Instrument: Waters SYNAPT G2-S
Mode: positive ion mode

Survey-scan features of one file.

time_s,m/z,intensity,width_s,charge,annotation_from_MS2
387,237.148,5.4e3,21,-,
387,119.086,3.4e3,37,-,
387,393.224,3.0e3,21,-,
387,378.226,2.7e3,16,-,
387,277.142,2.4e3,37,-,
392,344.243,1.4e4,29,-,
392,453.209,6.8e3,25,-,
392,529.260,4.4e3,24,-,
392,299.237,3.8e3,37,-,
392,437.177,3.4e3,37,-,
392,274.144,2.9e3,46,-,
392,239.165,2.6e3,44,-,
395,153.128,1.5e4,33,-,
395,135.117,1.0e4,17,-,
395,371.257,2.9e3,24,-,
395,217.159,2.5e3,24,-,
400,412.058,4.0e5,17,-,
400,610.071,1.2e5,17,-,
400,204.087,1.2e4,13,-,
400,439.193,4.4e3,36,-,
400,232.997,2.9e3,33,-,
400,172.976,2.8e3,37,-,
400,223.169,2.3e3,49,-,
404,314.233,5.3e5,17,1,
404,356.243,4.6e4,22,-,
404,355.263,1.2e4,17,1,
404,138.056,9.9e3,17,-,
404,373.274,6.0e3,17,-,
404,299.199,5.9e3,17,-,
404,459.222,5.8e3,17,-,
404,451.193,4.5e3,25,-,
404,277.141,3.3e3,33,-,
404,446.290,3.3e3,24,-,
404,191.106,3.1e3,37,-,
404,221.154,2.5e3,61,-,
404,307.189,2.2e3,16,-,
409,338.233,3.2e4,12,-,
409,412.285,1.9e4,20,1,
409,165.092,1.6e4,25,-,
409,219.175,1.3e4,12,-,
409,357.279,1.3e4,20,-,
409,391.137,1.1e4,20,-,
409,326.233,7.9e3,20,-,
409,435.199,4.2e3,20,-,
409,337.253,3.1e3,36,-,
409,147.117,2.6e3,32,-,
412,358.259,1.1e5,12,-,
412,441.209,1.7e4,17,-,
412,485.235,7.0e3,17,-,
412,369.152,5.9e3,12,-,
412,300.160,2.6e3,34,-,
412,189.164,2.5e3,42,-,
412,265.179,2.4e3,42,-,
416,414.300,9.5e4,12,1,
416,209.118,4.1e4,12,-,
416,261.110,1.3e4,16,-,
416,415.194,5.8e3,20,-,
416,339.268,4.6e3,32,1,
416,161.133,2.7e3,44,-,
420,328.249,2.5e5,12,-,
420,255.211,6.0e4,20,-,
420,467.152,4.9e4,12,-,
420,437.214,3.5e4,17,-,
420,273.222,1.4e4,24,-,
420,251.128,1.1e4,12,-,
420,479.225,8.1e3,20,-,
420,203.180,7.3e3,17,-,
420,215.180,5.2e3,17,-,
420,199.149,3.9e3,24,-,
420,413.178,3.9e3,16,-,
420,159.117,3.3e3,25,-,
420,145.102,3.1e3,83,-,
420,213.147,2.4e3,17,-,
424,340.248,1.0e4,13,-,
424,511.250,4.3e3,20,-,
429,384.275,3.3e3,12,-,
429,300.200,2.8e3,25,-,
432,355.263,1.7e4,20,-,
432,513.266,1.3e4,20,-,
432,373.274,7.1e3,25,-,
432,279.232,3.8e3,12,-,
432,382.258,2.6e3,28,-,
437,342.264,2.0e4,15,1,
437,443.225,1.0e4,17,-,
441,416.316,1.7e4,16,1,C26H42NO3+
441,271.188,6.2e3,15,-,
441,495.256,2.5e3,20,-,
444,357.279,1.9e4,20,1,
444,591.313,1.2e4,23,-,
452,288.290,1.8e4,21,-,
452,493.276,3.1e3,16,-,
452,449.251,2.7e3,25,1,
452,537.303,2.7e3,12,-,
457,251.128,6.9e3,31,-,
465,421.218,2.9e3,23,-,
472,316.321,1.7e4,15,-,
472,239.162,3.2e3,15,-,
477,304.300,2.9e4,16,-,
477,285.204,1.2e4,16,-,
477,258.279,6.4e3,28,-,
